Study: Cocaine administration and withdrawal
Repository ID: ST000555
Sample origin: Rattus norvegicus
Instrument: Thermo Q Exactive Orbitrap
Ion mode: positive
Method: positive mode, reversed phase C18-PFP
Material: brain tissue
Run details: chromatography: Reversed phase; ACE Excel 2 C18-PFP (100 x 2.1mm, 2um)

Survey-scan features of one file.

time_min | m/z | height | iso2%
0.88 | 129.2 | 1.1e5 | -
0.88 | 130.2 | 5.7e4 | -
0.89 | 648.8 | 6.6e4 | -
0.89 | 764.4 | 6.1e4 | -
0.89 | 756.0 | 3.5e4 | -
0.90 | 267.2 | 1.2e5 | -
0.90 | 764.9 | 4.0e4 | 28
0.90 | 720.0 | 3.2e4 | -
0.90 | 249.1 | 7.9e4 | -
0.90 | 180.2 | 6.0e4 | -
0.90 | 143.1 | 5.5e4 | -
0.90 | 89.3 | 3.2e4 | -
0.92 | 434.0 | 9.8e4 | 8
0.92 | 391.0 | 7.9e4 | -
0.92 | 368.8 | 4.7e4 | -
0.92 | 212.2 | 4.0e4 | -
0.92 | 169.1 | 9.6e4 | -
0.92 | 277.4 | 6.8e4 | -
0.92 | 114.2 | 6.5e4 | -
0.92 | 416.9 | 5.8e4 | -
0.92 | 194.1 | 4.2e4 | -
0.92 | 159.1 | 3.1e4 | -
0.93 | 257.1 | 8.0e4 | -
0.93 | 141.2 | 6.8e4 | -
0.93 | 256.2 | 3.5e4 | -
0.93 | 231.2 | 3.5e4 | -
0.93 | 348.2 | 3.2e4 | -
0.94 | 154.1 | 6.2e4 | -
0.94 | 260.2 | 5.7e4 | -
0.94 | 261.4 | 3.9e4 | -
0.94 | 534.0 | 8.0e4 | -
0.94 | 209.2 | 6.0e4 | -
0.94 | 456.1 | 4.6e4 | 9
0.94 | 247.2 | 3.7e4 | -
0.95 | 209.9 | 1.4e5 | -
0.95 | 206.4 | 5.0e4 | -
0.96 | 521.8 | 7.1e4 | -
0.96 | 724.8 | 3.6e4 | 15
0.97 | 318.7 | 3.5e4 | -
0.97 | 304.9 | 3.4e4 | -
